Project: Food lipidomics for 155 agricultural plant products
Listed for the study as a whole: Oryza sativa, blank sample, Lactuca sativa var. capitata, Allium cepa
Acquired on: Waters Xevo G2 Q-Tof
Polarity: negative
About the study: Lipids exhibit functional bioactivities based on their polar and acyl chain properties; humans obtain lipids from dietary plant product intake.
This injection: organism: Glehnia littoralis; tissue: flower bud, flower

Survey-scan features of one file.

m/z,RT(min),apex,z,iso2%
106.0391,10.31,2.0e2,-,-
221.8418,10.31,2.5e2,-,-
734.4722,10.31,2.5e2,-,-
182.8328,10.31,2.1e2,-,-
142.8816,10.32,5.6e2,-,-
124.0546,10.32,2.2e2,-,-
109.0434,10.33,7.3e2,-,-
672.4767,10.33,5.3e2,-,-
757.4458,10.33,2.4e2,-,-
698.4923,10.34,8.8e2,-,-
146.9669,10.34,3.1e2,-,-
299.2003,10.34,8.6e2,-,-
123.0593,10.34,4.6e2,-,-
120.0555,10.34,2.9e2,-,-
699.5059,10.34,6.8e2,-,-
485.2902,10.34,3.4e2,-,-
697.4752,10.35,9.3e2,1,-
231.9348,10.35,2.1e2,-,-
802.5435,10.35,4.1e2,-,-
320.7177,10.35,3.8e2,-,-
195.8116,10.36,6.6e2,-,-
146.9701,10.36,4.3e2,-,-
673.4818,10.37,5.6e2,-,-
134.0359,10.37,2.0e2,-,-
101.9320,10.38,3.9e2,-,-
231.9308,10.38,2.2e2,-,-
199.8066,10.39,3.2e2,-,-
221.8446,10.39,4.0e2,-,-
299.1977,10.39,9.2e2,1,-
701.5133,10.39,3.2e2,-,-
758.4631,10.39,2.6e2,-,-
115.9197,10.40,2.7e2,-,-
109.0452,10.40,3.0e2,-,-
134.8926,10.40,2.2e2,-,-
485.2906,10.41,2.7e2,-,-
756.4489,10.41,2.1e2,-,-
137.0317,10.41,2.2e2,-,-
146.8809,10.42,2.5e2,-,-
119.0239,10.43,2.0e2,-,-
123.0529,10.44,2.4e2,-,-
700.5027,10.44,4.1e2,-,-
322.7156,10.44,3.6e2,-,-
758.4633,10.45,3.4e2,-,-
169.8756,10.45,2.2e2,-,-
673.4835,10.45,4.5e2,-,-
136.0513,10.45,4.0e2,-,-
241.1501,10.45,2.5e2,-,-
261.8883,10.45,2.1e2,-,-
757.4483,10.46,3.0e2,-,-
159.9802,10.46,2.9e2,-,-
221.8432,10.46,2.6e2,-,-
146.9634,10.46,2.8e2,-,-
699.4962,10.47,7.3e2,-,-
142.8833,10.47,5.0e2,-,-
672.4641,10.47,4.8e2,-,-
700.5119,10.47,2.7e2,-,-
199.8072,10.47,3.8e2,-,-
344.1900,10.47,3.8e2,-,-
146.8822,10.47,2.2e2,-,-
485.2818,10.47,2.0e2,-,-
109.0383,10.48,3.5e2,-,-
673.4772,10.48,6.9e2,-,-
696.4672,10.48,5.2e2,-,-
219.8437,10.48,4.6e2,-,-
782.4674,10.48,2.7e2,-,-
201.9546,10.48,2.4e2,-,-
122.0407,10.48,2.3e2,-,-
107.0222,10.48,2.0e2,-,-
106.0382,10.49,2.2e2,-,-
142.8824,10.49,3.6e2,-,-
138.0187,10.49,3.2e2,-,-
130.0416,10.50,2.8e2,-,-
700.5029,10.50,2.5e2,-,-
144.8789,10.50,5.8e2,-,-
187.9402,10.51,4.7e2,-,-
163.0510,10.52,2.4e2,-,-
144.9228,10.52,2.2e2,-,-
195.8099,10.52,8.9e2,-,-
320.7197,10.52,5.6e2,-,-
672.4655,10.53,4.8e2,-,-
762.4962,10.53,2.8e2,-,-
698.4882,10.53,4.2e2,-,-
106.0441,10.53,2.9e2,-,-
673.4748,10.54,4.9e2,-,-
121.0385,10.54,2.6e2,-,-
159.9744,10.54,2.3e2,-,-
134.0304,10.55,7.1e2,-,-
219.8440,10.55,5.1e2,-,-
148.0490,10.55,3.1e2,-,-
221.8437,10.56,2.8e2,-,-
124.0493,10.56,2.3e2,-,-
286.7599,10.56,2.0e2,-,-
699.4930,10.56,8.7e2,-,-
734.4581,10.56,2.0e2,-,-
377.2724,10.57,4.9e2,-,-
324.7074,10.57,2.2e2,-,-
113.0001,10.57,2.2e2,-,-
698.4735,10.58,7.2e2,-,-
142.8841,10.58,4.1e2,-,-
109.0355,10.58,5.7e2,-,-
146.9631,10.58,2.2e2,-,-
700.4880,10.59,5.5e2,-,-
137.0363,10.60,3.4e2,-,-
195.8137,10.60,4.9e2,-,-
138.0203,10.60,3.3e2,-,-
101.9370,10.61,3.8e2,-,-
322.7150,10.61,4.3e2,-,-
344.1809,10.61,2.2e2,-,-
195.8094,10.61,6.9e2,-,-
136.0511,10.61,3.8e2,-,-
159.9724,10.61,2.0e2,-,-
146.9663,10.62,6.1e2,-,-
299.2025,10.63,9.1e2,-,-
199.8037,10.63,4.9e2,-,-
221.8394,10.63,5.1e2,-,-
146.8787,10.63,2.7e2,-,-
696.4662,10.64,5.0e2,-,-
201.9540,10.64,3.2e2,-,-
112.9987,10.64,3.1e2,-,-
674.4878,10.64,2.9e2,-,-
119.9464,10.64,2.7e2,-,-
758.4633,10.64,2.6e2,-,-
673.4725,10.64,5.0e2,-,-
257.8216,10.64,3.0e2,-,-
109.0392,10.65,8.2e2,-,-
734.4763,10.66,2.0e2,-,-
300.1976,10.66,4.2e2,-,-
137.0338,10.66,4.2e2,-,-
226.8983,10.66,2.0e2,-,-
756.4404,10.67,2.5e2,-,-
700.5012,10.67,6.6e2,-,-
101.9335,10.67,3.0e2,-,-
735.4631,10.67,2.3e2,-,-
130.0387,10.69,3.7e2,-,-
187.9385,10.69,2.2e2,-,-
146.9652,10.70,3.6e2,-,-
157.0505,10.70,2.2e2,-,-
134.0343,10.71,3.3e2,-,-
121.0356,10.71,2.2e2,-,-
299.2035,10.71,8.8e2,1,-
144.8786,10.71,5.6e2,-,-
344.1848,10.71,3.2e2,-,-
146.0335,10.71,2.6e2,-,-
157.9289,10.72,2.1e2,-,-
257.8200,10.72,3.0e2,-,-
160.8943,10.72,2.0e2,-,-
106.0396,10.73,3.1e2,-,-
322.7165,10.73,5.5e2,-,-
673.4790,10.73,5.4e2,1,-
144.8831,10.74,6.5e2,-,-
698.4849,10.74,5.3e2,-,-
197.8070,10.74,7.5e2,-,-
696.4648,10.74,5.6e2,-,-
782.4787,10.74,2.0e2,-,-
299.1996,10.75,8.6e2,-,-
139.0106,10.75,3.5e2,-,-
699.4939,10.76,6.4e2,-,-
195.8117,10.76,4.8e2,-,-
735.4593,10.76,2.7e2,-,-
231.9289,10.76,2.1e2,-,-
162.8412,10.76,2.1e2,-,-
221.8392,10.76,2.1e2,-,-
762.4972,10.76,2.1e2,-,-
674.4781,10.77,2.1e2,-,-
320.7165,10.77,5.3e2,-,-
121.0399,10.77,3.4e2,-,-
101.9354,10.77,2.5e2,-,-
146.8773,10.78,4.2e2,-,-
696.4725,10.78,5.8e2,-,-
700.5086,10.78,4.9e2,-,-
219.8485,10.78,3.2e2,-,-
299.1979,10.79,7.9e2,-,-
142.8833,10.79,4.3e2,-,-
757.4597,10.79,2.1e2,-,-
673.4844,10.79,7.7e2,-,-
158.9717,10.80,9.0e2,-,-
757.4461,10.80,2.2e2,-,-
195.8083,10.80,3.5e2,-,-
430.6289,10.80,3.0e2,-,-
146.9639,10.81,5.5e2,-,-
109.0402,10.82,6.8e2,-,-
136.0515,10.82,3.2e2,-,-
219.8459,10.82,4.4e2,-,-
673.4756,10.82,3.5e2,-,-
696.4660,10.82,6.0e2,-,-
195.8121,10.82,5.0e2,-,-
322.7132,10.83,6.2e2,-,-
698.4797,10.83,5.0e2,-,-
159.9776,10.83,2.9e2,-,-
734.4598,10.83,2.2e2,-,-
286.7533,10.83,2.1e2,-,-
756.4312,10.83,3.4e2,-,-
187.9383,10.84,2.4e2,-,-
182.8376,10.84,2.3e2,-,-
937.5395,10.84,2.0e2,-,-
199.8032,10.84,4.0e2,-,-
148.0505,10.85,3.5e2,-,-
673.4861,10.85,6.3e2,-,-
146.9661,10.85,4.4e2,-,-
698.4880,10.86,3.8e2,-,-
